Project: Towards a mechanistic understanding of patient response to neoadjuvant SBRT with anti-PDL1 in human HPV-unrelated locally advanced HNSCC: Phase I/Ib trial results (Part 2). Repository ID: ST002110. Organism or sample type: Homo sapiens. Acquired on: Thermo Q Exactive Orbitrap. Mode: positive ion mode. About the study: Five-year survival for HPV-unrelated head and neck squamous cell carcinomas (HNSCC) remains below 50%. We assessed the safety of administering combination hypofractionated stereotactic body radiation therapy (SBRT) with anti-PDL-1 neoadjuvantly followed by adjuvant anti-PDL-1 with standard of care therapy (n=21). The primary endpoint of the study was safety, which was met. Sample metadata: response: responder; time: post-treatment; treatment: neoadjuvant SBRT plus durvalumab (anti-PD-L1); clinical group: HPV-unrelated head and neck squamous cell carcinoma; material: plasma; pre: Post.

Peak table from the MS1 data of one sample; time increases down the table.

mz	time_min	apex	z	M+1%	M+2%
464.958	0.79	2.4e5	1	25	-
677.970	0.79	2.1e5	1	37	-
495.930	0.79	1.8e5	-	-	-
455.959	0.79	1.8e5	-	-	-
106.086	0.79	1.7e5	-	-	-
637.016	0.79	1.0e5	-	-	-
561.937	0.79	8.9e4	-	-	-
869.996	0.79	8.6e4	-	-	-
283.919	0.79	7.4e4	-	-	-
182.022	0.79	6.4e4	-	-	-
232.988	0.79	5.4e4	-	-	-
103.087	0.79	5.4e4	-	-	-
319.983	0.79	4.6e4	-	-	-
324.003	0.79	3.9e4	-	-	-
763.828	0.79	3.1e5	-	-	-
329.006	0.79	1.3e5	-	-	-
652.988	0.79	1.0e5	-	-	-
497.928	0.79	7.2e4	-	-	-
654.989	0.80	2.8e5	-	-	-
130.978	0.80	2.6e5	-	-	-
134.928	0.80	1.1e5	-	-	-
98.013	0.80	9.4e4	-	-	-
171.006	0.80	8.6e4	-	-	-
132.957	0.80	2.2e5	-	-	-
130.988	0.80	1.7e5	-	-	-
131.985	0.80	1.6e5	-	-	-
168.983	0.80	1.5e5	-	-	-
176.983	0.80	1.4e5	-	-	-
327.001	0.80	7.8e4	-	-	-
72.044	0.80	5.6e4	-	-	-
76.076	0.81	5.7e5	-	-	-
141.994	0.81	4.7e5	-	-	-
117.102	0.81	4.1e5	-	-	-
87.092	0.81	2.1e5	-	-	-
127.979	0.81	2.1e5	-	-	-
134.039	0.81	2.1e5	-	-	-
317.939	0.81	1.4e5	-	-	-
99.092	0.81	1.2e5	-	-	-
689.845	0.81	9.9e4	-	-	-
129.980	0.81	8.0e4	-	-	-
145.990	0.81	8.0e4	-	-	-
114.016	0.81	6.5e4	-	-	-
142.986	0.81	5.0e4	-	-	-
265.980	0.81	4.5e4	-	-	-
172.004	0.81	3.0e5	-	-	-
450.959	0.81	1.5e5	-	-	-
112.520	0.81	1.2e5	-	-	-
277.972	0.81	1.0e5	-	-	-
115.087	0.81	9.6e4	-	-	-
148.988	0.81	9.4e4	-	-	-
342.029	0.81	7.3e4	-	-	-
129.102	0.81	6.5e4	-	-	-
102.013	0.81	6.0e4	-	-	-
152.995	0.81	5.9e4	-	-	-
232.953	0.81	4.6e4	-	-	-
127.964	0.81	4.3e4	-	-	-
132.983	0.82	7.4e4	-	-	-
90.091	0.82	6.0e4	-	-	-
182.029	0.82	5.7e5	-	-	-
106.520	0.82	1.9e5	-	-	-
387.957	0.82	1.2e5	-	-	-
526.953	0.82	7.5e4	-	-	-
110.522	0.82	7.1e4	-	-	-
180.034	0.82	6.6e4	-	-	-
140.082	0.82	5.5e4	-	-	-
151.941	0.82	5.4e4	-	-	-
166.018	0.82	5.3e4	-	-	-
474.952	0.82	4.5e4	-	-	-
498.896	0.82	4.5e4	-	-	-
315.079	0.83	1.9e5	-	-	-
388.955	0.83	1.6e5	-	-	-
116.107	0.83	1.4e5	-	-	-
415.964	0.83	1.3e5	-	-	-
301.003	0.83	1.1e5	-	-	-
89.071	0.83	1.0e5	-	-	-
319.014	0.83	8.0e4	-	-	-
214.003	0.83	7.3e4	-	-	-
107.518	0.83	6.8e4	-	-	-
228.007	0.83	6.1e4	-	-	-
181.033	0.83	5.7e4	-	-	-
346.930	0.83	5.3e4	-	-	-
145.097	0.83	4.3e4	-	-	-
199.029	0.83	3.7e4	-	-	-
169.977	0.83	3.5e4	-	-	-
359.008	0.83	3.4e4	-	-	-
159.013	0.85	6.9e4	-	-	-
169.036	0.85	4.2e5	-	-	-
321.998	0.85	8.2e4	-	-	-
186.993	0.85	7.5e4	-	-	-
233.982	0.85	5.8e4	-	-	-
155.974	0.85	4.4e4	-	-	-
98.096	0.85	4.1e4	-	-	-
325.006	0.86	2.0e5	-	-	-
326.003	0.86	1.2e5	-	-	-
335.977	0.86	1.0e5	-	-	-
134.117	0.86	9.4e4	-	-	-
112.519	0.86	8.6e4	-	-	-
505.906	0.86	4.0e5	1	13	-
350.015	0.86	3.3e5	-	-	-
763.827	0.86	2.4e5	-	-	-
123.055	0.86	1.7e5	-	-	-
539.955	0.86	1.6e5	1	36	-
459.953	0.86	1.5e5	-	-	-
349.017	0.86	1.4e5	-	-	-
538.957	0.86	1.4e5	-	-	-
686.918	0.86	1.3e5	1	67	-
538.035	0.86	1.0e5	-	-	-
651.981	0.86	9.8e4	-	-	-
347.928	0.86	9.7e4	-	-	-
488.880	0.86	8.8e4	-	-	-
536.956	0.86	7.4e4	-	-	-
535.949	0.86	6.9e4	-	-	-
878.945	0.86	6.2e4	-	-	-
207.050	0.86	5.8e4	-	-	-
204.964	0.86	5.6e4	-	-	-
128.071	0.86	4.7e4	-	-	-
187.126	0.86	4.7e4	-	-	-
137.046	0.87	5.7e5	-	-	-
433.978	0.87	4.7e5	1	21	65
469.999	0.87	4.3e5	1	20	-
631.007	0.87	3.0e5	1	20	-
133.032	0.87	2.8e5	-	-	-
451.988	0.87	2.7e5	1	27	-
68.997	0.87	2.6e5	-	-	-
615.034	0.87	2.6e5	1	21	-
211.058	0.87	2.4e5	-	-	-
87.007	0.87	1.8e5	-	-	-
171.029	0.87	1.7e5	-	-	-
446.974	0.87	1.3e5	-	-	-
125.023	0.87	1.3e5	-	-	-
629.998	0.87	1.1e5	-	-	-
143.034	0.87	1.1e5	-	-	-
308.021	0.87	1.1e5	-	-	-
132.066	0.87	9.2e4	-	-	-
234.060	0.87	8.8e4	-	-	-
180.029	0.87	8.5e4	-	-	-
152.034	0.87	8.4e4	-	-	-
385.060	0.87	8.1e4	-	-	-
295.956	0.87	6.9e4	-	-	-
333.962	0.87	6.9e4	-	-	-
826.032	0.87	6.4e4	-	-	-
189.039	0.87	5.8e4	-	-	-
181.072	0.87	5.3e4	-	-	-
92.070	0.87	4.7e4	-	-	-
247.092	0.87	4.7e4	-	-	-
118.050	0.87	4.5e4	-	-	-
123.044	0.87	2.3e5	-	-	-
192.069	0.87	2.0e5	-	-	-
212.008	0.87	1.9e5	-	-	-
235.092	0.87	1.7e5	-	-	-
199.042	0.87	1.6e5	-	-	-
229.155	0.87	9.3e4	-	-	-
307.083	0.87	7.3e4	-	-	-
601.045	0.87	6.0e4	-	-	-
205.097	0.87	5.1e4	-	-	-
351.012	0.87	4.4e4	-	-	-
393.982	0.88	4.8e5	1	15	-
795.850	0.88	4.4e5	1	25	-
96.044	0.88	2.4e5	-	-	-
338.985	0.88	9.2e4	-	-	-
647.026	0.88	9.2e4	-	-	-
119.049	0.88	8.6e4	-	-	-
881.953	0.88	7.4e4	-	-	-
879.949	0.88	6.3e4	-	-	-
546.038	0.88	5.7e4	-	-	-
380.010	0.89	5.3e4	-	-	-
621.004	0.89	1.2e5	-	-	-
113.060	0.89	7.7e4	-	-	-
127.075	0.89	7.1e4	-	-	-
304.983	0.89	6.6e4	-	-	-
261.009	0.89	5.9e4	-	-	-
883.950	0.89	5.5e4	-	-	-
445.976	0.89	5.3e4	-	-	-
475.004	0.89	5.2e4	-	-	-
322.076	0.89	5.2e4	-	-	-
356.010	0.89	5.0e4	-	-	-
529.040	0.89	4.6e4	-	-	-
109.101	0.89	4.2e4	-	-	-
328.983	0.90	4.0e5	1	17	-
305.967	0.90	3.7e5	-	-	-
219.047	0.90	3.1e5	1	15	-
473.949	0.90	2.9e5	-	-	-
238.988	0.90	1.9e5	-	-	-
238.091	0.90	1.6e5	-	-	-
324.128	0.90	1.5e5	-	-	-
294.959	0.90	1.5e5	-	-	-
690.923	0.90	1.5e5	1	41	-
426.982	0.90	1.3e5	-	-	-
236.073	0.90	1.3e5	-	-	-
689.925	0.90	1.2e5	-	-	-
446.003	0.90	1.2e5	-	-	-
112.520	0.90	1.2e5	-	-	-
436.984	0.90	1.2e5	-	-	-
458.007	0.90	1.1e5	-	-	-
427.981	0.90	1.1e5	-	-	-
205.086	0.90	1.1e5	-	-	-
221.493	0.90	1.0e5	-	-	-
235.003	0.90	1.0e5	-	-	-
318.999	0.90	9.4e4	-	-	-
475.945	0.90	9.4e4	-	-	-
